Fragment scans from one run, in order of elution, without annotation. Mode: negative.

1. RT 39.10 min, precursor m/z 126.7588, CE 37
strong (>30%): 126.9051

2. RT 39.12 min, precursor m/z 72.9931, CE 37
strong (>30%): 63.1663 72.9932

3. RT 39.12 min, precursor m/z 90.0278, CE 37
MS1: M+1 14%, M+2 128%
strong (>30%): 53.3773 60.0644 61.6587 66.4451 72.4927 75.0799 90.0280

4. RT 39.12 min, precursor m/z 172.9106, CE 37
strong (>30%): 75.0088 154.9474

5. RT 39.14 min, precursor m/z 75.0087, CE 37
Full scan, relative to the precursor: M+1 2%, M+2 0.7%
strong (>30%): 75.0088
medium (5-30%): 72.9931

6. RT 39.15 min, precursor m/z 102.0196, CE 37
strong (>30%): 72.3443

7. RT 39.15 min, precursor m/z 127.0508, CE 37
strong (>30%): 126.9052

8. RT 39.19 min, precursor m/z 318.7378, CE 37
strong (>30%): 318.7377
medium (5-30%): 50.9090 126.9052
weak (<5%): 196.2526

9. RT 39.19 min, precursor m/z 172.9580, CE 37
strong (>30%): 75.0087
medium (5-30%): 154.9476

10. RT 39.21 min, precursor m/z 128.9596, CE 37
strong (>30%): 56.6995 57.0697 63.3956 85.0297 88.2366 89.4615

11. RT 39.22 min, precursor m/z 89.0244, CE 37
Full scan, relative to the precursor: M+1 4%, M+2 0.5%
strong (>30%): 89.0245
weak (<5%): 54.8766 56.2175 67.9240 70.2764 71.0140 72.2886 81.3067

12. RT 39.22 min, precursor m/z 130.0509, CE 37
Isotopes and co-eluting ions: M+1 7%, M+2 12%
strong (>30%): 54.3028 55.1494 55.8079 68.0540 83.1938 92.7657 122.4439

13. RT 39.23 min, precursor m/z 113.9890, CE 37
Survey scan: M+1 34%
strong (>30%): 50.4641 51.3428 65.6980 79.5447 82.7706

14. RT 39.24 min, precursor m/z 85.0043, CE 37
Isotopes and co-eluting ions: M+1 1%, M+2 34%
strong (>30%): 85.0045
medium (5-30%): 54.6046 57.9933 59.5507 67.0145 72.1505

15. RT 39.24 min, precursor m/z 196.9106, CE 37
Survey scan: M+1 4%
strong (>30%): 126.9053
medium (5-30%): 53.3817 79.6222 93.4827 111.6255 165.7404 196.9104
weak (<5%): 66.2500 95.0539

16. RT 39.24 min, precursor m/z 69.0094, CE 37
strong (>30%): 69.0094
medium (5-30%): 55.0981

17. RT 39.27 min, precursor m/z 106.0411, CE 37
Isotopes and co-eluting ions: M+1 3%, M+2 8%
strong (>30%): 106.0411
medium (5-30%): 54.2334 65.0145 66.6243

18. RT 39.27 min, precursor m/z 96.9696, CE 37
strong (>30%): 78.9592
medium (5-30%): 77.5168 77.7158 79.5144

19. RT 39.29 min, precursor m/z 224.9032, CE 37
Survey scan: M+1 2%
strong (>30%): 126.9051
weak (<5%): 224.9031

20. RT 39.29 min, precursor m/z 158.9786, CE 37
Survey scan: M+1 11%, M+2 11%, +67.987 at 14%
strong (>30%): 102.9890 130.9836
medium (5-30%): 72.0156 93.9153

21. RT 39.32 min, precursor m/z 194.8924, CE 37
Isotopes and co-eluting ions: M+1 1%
strong (>30%): 126.9051
weak (<5%): 194.8936

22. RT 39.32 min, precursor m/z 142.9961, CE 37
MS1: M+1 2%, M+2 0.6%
strong (>30%): 75.0087
medium (5-30%): 51.2930 54.9240 72.5454
weak (<5%): 51.5163 60.7357 71.7958 90.4528 122.6268

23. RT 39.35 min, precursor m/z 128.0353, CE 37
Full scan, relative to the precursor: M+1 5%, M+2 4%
strong (>30%): 128.0353
medium (5-30%): 59.2877 64.0816 72.2196 72.2230 76.4446 81.4425

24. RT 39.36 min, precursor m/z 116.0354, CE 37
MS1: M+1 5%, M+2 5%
strong (>30%): 67.6745 73.0149 74.7176 116.0346

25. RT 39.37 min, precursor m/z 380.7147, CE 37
strong (>30%): 126.9052
medium (5-30%): 380.7145

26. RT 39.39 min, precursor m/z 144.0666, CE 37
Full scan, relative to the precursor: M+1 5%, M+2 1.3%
strong (>30%): 58.0298 59.4653 71.3570 75.6625 77.8192 109.8224 133.6187

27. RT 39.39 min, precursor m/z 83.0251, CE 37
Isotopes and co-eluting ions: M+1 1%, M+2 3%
strong (>30%): 83.0251
medium (5-30%): 72.2154 73.0310 73.2737 81.1964

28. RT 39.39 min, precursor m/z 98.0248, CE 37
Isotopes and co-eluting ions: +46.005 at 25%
strong (>30%): 57.3637 58.6232 98.0244

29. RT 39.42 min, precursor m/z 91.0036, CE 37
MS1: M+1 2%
strong (>30%): 68.6982 72.9461 75.8261

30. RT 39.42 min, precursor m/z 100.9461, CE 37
strong (>30%): 100.9463
medium (5-30%): 53.8738 66.0556 70.6376 93.2060

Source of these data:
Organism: Mus musculus
Acquired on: Thermo Q Exactive Plus Orbitrap
Material: primary hepatocytes
Time: 60 min after glutamine
Genotype: GLS2 knockout
Treatment: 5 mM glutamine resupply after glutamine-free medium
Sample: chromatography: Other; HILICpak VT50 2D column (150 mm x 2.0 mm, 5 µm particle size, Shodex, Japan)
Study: GLS2KO vs WT mouse hepatocytes
